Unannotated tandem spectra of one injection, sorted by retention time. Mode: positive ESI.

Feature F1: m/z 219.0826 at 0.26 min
'62.9821': 8
'82.9450': 3
'86.9929': 5
'150.0138': 2
'159.0504': 62
'177.0610': 38
'202.0562': 5
'219.0829': 100

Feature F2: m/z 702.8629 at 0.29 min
'90.9765': 42
'158.9640': 49
'160.0343': 8
'191.0400': 4
'226.9514': 100
'294.9376': 5
'296.0087': 4
'362.9262': 19
'430.9142': 4

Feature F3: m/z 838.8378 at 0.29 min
'90.9765': 37
'158.9640': 43
'160.0345': 14
'191.0402': 15
'226.9514': 100
'294.9391': 7
'296.0081': 10
'362.9261': 28
'430.9136': 17

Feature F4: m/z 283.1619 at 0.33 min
'85.0284': 4
'120.0654': 4
'122.0268': 4
'140.0680': 52
'146.0266': 3
'158.9964': 4
'166.0838': 100
'176.9690': 9
'177.0069': 4
'283.1621': 14

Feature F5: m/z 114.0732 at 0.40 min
'73.0470': 17
'91.0573': 100
'93.0365': 3

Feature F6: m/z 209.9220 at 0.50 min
'72.0446': 39
'80.9481': 11
'120.0474': 16
'127.8694': 9
'149.9406': 30
'151.9369': 32
'173.0740': 21
'186.9061': 100
'192.0683': 37
'192.1027': 10

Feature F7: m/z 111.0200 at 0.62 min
'56.9652': 27
'79.0179': 38
'87.0040': 41
'88.0042': 100
'88.0230': 37
'89.0018': 24
'96.0092': 8
'97.0094': 97
'98.0071': 21
'106.0147': 9

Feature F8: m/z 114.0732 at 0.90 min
'55.9348': 11
'72.9373': 7
'73.0470': 18
'90.9476': 5
'91.0573': 100
'93.0366': 3
'114.0734': 3

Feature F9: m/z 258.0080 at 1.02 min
'130.0652': 18
'131.0729': 100
'203.0027': 15
'207.8763': 14
'216.9816': 15
'218.9981': 43
'225.8861': 31
'234.9916': 21
'235.8713': 13
'255.0180': 15

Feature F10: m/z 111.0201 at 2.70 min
'56.9652': 27
'79.0180': 40
'87.0040': 33
'88.0042': 96
'88.0231': 41
'89.0019': 21
'96.0092': 7
'97.0095': 100
'98.0071': 23
'106.0147': 9

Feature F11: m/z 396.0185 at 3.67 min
'213.1140': 26
'214.1208': 26
'269.0480': 33
'270.0550': 36
'286.0508': 29
'287.0578': 20
'302.0454': 100
'313.0377': 39
'314.0447': 65
'316.0243': 62

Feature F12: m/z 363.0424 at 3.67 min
'84.9599': 11
'180.0442': 6
'208.0388': 26
'226.0499': 14
'317.0378': 4
'335.0479': 29
'344.0542': 5
'353.0589': 100
'354.0604': 5
'363.0439': 53

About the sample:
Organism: Homo sapiens
Mass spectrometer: Q Exactive
This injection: method: Luna 1.6 um C18 PS; extract: 80% ethanol; dose: dilution factor 5; material: serum (NIST SRM 1950)
Title: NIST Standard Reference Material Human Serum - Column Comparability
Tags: GNPS, NIST, Serum, Chromatography
